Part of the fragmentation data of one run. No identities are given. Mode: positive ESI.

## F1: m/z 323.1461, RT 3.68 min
323.1492	999
251.1301	128
321.2625	108
143.0815	98
253.9415	95
199.0169	92
121.0953	88
235.1521	85
223.0925	82
131.0013	79
271.0984	79
110.0683	75
122.0962	75
183.0303	75

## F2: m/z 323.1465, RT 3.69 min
323.1486	999
321.1976	120
80.9492	81
263.0546	78
125.0789	76
215.0261	73
238.0026	73
101.0242	70
277.0915	67
278.1123	67
177.0131	64
276.1606	64
202.9716	62
321.0890	62

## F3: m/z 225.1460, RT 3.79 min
225.1449	999
141.9563	183
152.0754	156
165.0161	152
206.9642	138
115.9650	125
200.9940	116
195.0909	107
118.0343	98
163.0756	98
184.9500	98
84.9566	89
194.1021	89
211.9470	89

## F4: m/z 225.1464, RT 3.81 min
225.1469	999
144.0018	210
143.0252	102
141.0925	99
222.0069	99
137.0943	82
201.0083	82
84.9556	72
149.1348	72
129.9780	66
162.1286	66
182.9444	66
137.0739	62
158.9643	62

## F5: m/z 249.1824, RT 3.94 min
115.0379	999
164.9478	914
117.0981	799
133.9683	742
159.8858	742
98.9762	685
178.0552	657
245.0979	657
119.0875	628
161.0932	599
167.0651	514
131.0809	485
123.0809	457
215.1451	343

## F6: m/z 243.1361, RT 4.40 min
243.1353	999
194.9978	109
201.2125	102
219.1518	99
183.1035	82
219.0154	75
157.0119	71
162.0120	71
182.9927	71
215.1409	68
112.9900	61
120.0765	58
154.0746	51
160.9869	41

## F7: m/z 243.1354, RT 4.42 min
243.1364	999
182.0810	77
201.2027	75
203.9251	72
144.0012	64
186.0954	64
219.0490	57
231.1272	55
157.9790	53
218.0062	53
182.9619	50
224.1381	48
157.0284	46
167.0523	42

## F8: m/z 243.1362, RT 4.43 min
243.1358	999
83.0873	187
184.9458	145
219.9756	111
145.0064	103
193.0918	103
195.9067	95
200.1754	95
196.1341	88
124.9659	84
221.0681	80
200.9619	76
120.0784	72
138.9632	72

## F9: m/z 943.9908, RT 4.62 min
943.9912	999
744.5251	124
343.8416	120
387.0169	116
412.9536	116
617.2052	116
181.0251	111
343.3326	107
310.0081	99
352.1609	99
318.9253	91
648.1877	87
398.7944	83
495.0388	83

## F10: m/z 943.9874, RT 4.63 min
943.9948	999
338.8715	145
315.0134	112
518.8077	102
745.3097	102
818.4014	102
702.9497	99
853.0246	99
566.9807	96
513.0834	92
585.8245	86
80.9502	79
552.8316	79
276.8628	76

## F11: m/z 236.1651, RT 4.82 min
124.0397	999
236.1673	622
125.0407	141
136.0390	67
177.0256	63
224.0418	63
173.9628	59
99.9840	57
176.0237	57
219.0594	57
80.9472	55
117.9987	55
194.1026	55
121.0978	53

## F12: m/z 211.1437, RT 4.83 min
211.1412	999
183.1394	166
195.0998	146
196.1095	137
86.0965	129
86.0492	125
144.0622	121
169.0137	117
168.0071	104
80.9466	100
190.0030	96
192.9889	96
98.9927	71
159.0091	71

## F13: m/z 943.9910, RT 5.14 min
943.9910	999
509.9853	104
435.8271	84
733.8912	81
656.3129	79
859.2600	79
763.8704	76
870.5742	76
715.5682	70
726.9919	70
921.9907	70
542.9951	67
291.9795	65
580.8533	65

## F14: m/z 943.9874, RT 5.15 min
943.9951	999
427.9763	127
664.4769	110
721.8002	110
126.0557	103
431.7552	100
285.1154	96
749.6122	96
233.9958	93
617.9490	93
715.9060	93
371.8712	90
474.7874	90
550.9149	90

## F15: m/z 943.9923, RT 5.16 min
943.9940	999
156.9897	104
658.3684	97
769.8367	91
858.9267	91
420.4713	88
211.0370	82
489.0430	82
525.9174	82
115.0334	79
732.5966	75
460.0040	72
619.0093	72
189.0128	69

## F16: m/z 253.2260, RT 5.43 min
253.2250	999
183.1422	173
203.0035	160
111.0579	151
195.1016	151
135.0979	125
155.8897	112
155.0721	104
230.0158	104
236.0865	104
235.0447	99
247.9585	99
234.0290	95
171.0020	91

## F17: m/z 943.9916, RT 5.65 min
943.9916	999
168.0355	116
246.8535	116
729.4243	116
732.3414	116
488.8797	113
616.2986	113
747.9532	113
390.1004	110
644.6830	106
550.7408	93
793.8077	83
286.9264	76
382.9846	76

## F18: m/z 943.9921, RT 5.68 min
943.9910	999
240.9272	123
420.8253	116
408.3892	109
496.0856	109
515.6814	105
639.7893	105
465.8109	101
725.6166	86
424.8434	82
491.7413	82
526.6627	79
251.1484	75
923.0300	75

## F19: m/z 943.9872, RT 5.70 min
943.9950	999
816.9822	152
544.2115	148
193.0081	144
255.1163	131
377.2870	131
773.7667	127
883.9912	127
307.1612	123
893.4769	119
243.8859	110
511.8241	110
533.9921	110
534.7350	106

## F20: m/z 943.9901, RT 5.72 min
943.9904	999
162.0744	102
821.9550	81
358.8090	75
799.2477	75
154.0870	72
123.0345	69
557.8470	69
829.0602	69
900.9759	69
214.9054	66
485.7089	66
498.7498	63
835.6675	63

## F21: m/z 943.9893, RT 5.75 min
943.9930	999
115.0397	155
281.1430	151
609.1303	151
482.9354	146
659.1548	141
735.8521	132
467.0352	127
219.1395	118
485.2372	118
663.6142	118
172.8526	113
262.8483	113
376.9902	108

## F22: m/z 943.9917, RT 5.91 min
943.9995	999
618.3587	155
883.5490	141
745.7034	100
708.5350	86
825.7204	86
532.0770	82
305.1759	79
340.2132	76
443.1784	72
615.9507	72
629.0280	72
687.3878	72
822.6154	72

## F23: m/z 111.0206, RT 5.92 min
97.0097	999
88.0032	472
87.0033	293
96.0062	257
98.0078	211
78.9984	202
88.9487	107
88.0246	98
99.0123	94
78.0000	91
106.0166	85
84.9953	75
109.0204	75
92.9023	65

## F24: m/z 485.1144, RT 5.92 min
485.1132	999
483.4984	73
482.2930	59
225.0391	50
380.8274	50
446.8612	49
173.9990	43
107.9676	42
268.0391	40
191.9998	36
206.0205	36
277.9617	36
294.8927	36
403.2775	36

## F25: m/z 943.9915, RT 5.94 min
385.4710	999
415.0209	999
925.8408	931
769.9572	827
885.3886	827
235.0321	793
461.9646	793
481.0244	758
836.9324	758
354.8015	724
520.8657	724
699.2903	724
320.9960	689
719.6216	689

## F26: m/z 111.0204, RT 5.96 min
97.0093	999
88.0065	502
106.0142	371
87.0034	298
78.9970	262
99.0149	167
93.0421	136
88.0216	131
111.0180	127
83.9972	122
89.0003	122
94.0519	50

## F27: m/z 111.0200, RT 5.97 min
97.0094	999
88.0028	443
87.0055	323
98.0061	234
89.0000	218
78.9996	175
106.0156	169
88.0235	141
107.0274	95
96.0060	92
109.0187	77
107.0165	61
100.0094	52

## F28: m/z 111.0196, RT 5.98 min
97.0089	999
88.0052	407
106.0149	314
98.0064	183
101.0159	139
79.0036	136
111.0202	128
96.0091	116
77.9965	105
87.0047	105
88.0239	93
89.0049	93
109.0198	78
78.9929	67

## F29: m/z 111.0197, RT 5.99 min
97.0097	999
88.0045	935
106.0140	738
87.0048	290
98.0063	210
89.0019	164
88.0257	148
93.9975	106
78.9992	103
107.0128	87
83.9980	77
109.0205	61

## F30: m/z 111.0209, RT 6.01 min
97.0088	999
106.0143	741
88.0025	625
87.0046	581
78.9984	200
79.9965	184
88.0245	102
96.0072	82
109.0160	82
101.9487	75
98.0036	41

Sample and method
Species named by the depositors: Homo sapiens
Instrument: maXis
Study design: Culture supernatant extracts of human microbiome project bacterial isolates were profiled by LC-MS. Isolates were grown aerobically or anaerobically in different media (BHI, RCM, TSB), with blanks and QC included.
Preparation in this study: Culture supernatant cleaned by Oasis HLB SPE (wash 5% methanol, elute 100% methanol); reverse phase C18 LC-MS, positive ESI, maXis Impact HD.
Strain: Enterococcus faecium TX0133a04
Extract: SPE, 100% methanol elution
Method: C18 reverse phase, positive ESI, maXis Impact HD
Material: culture supernatant
Setting: anaerobic
Medium: tryptic soy broth
Dataset: HMP cultures full set
Keywords: bacteria, cultures, gut
MassIVE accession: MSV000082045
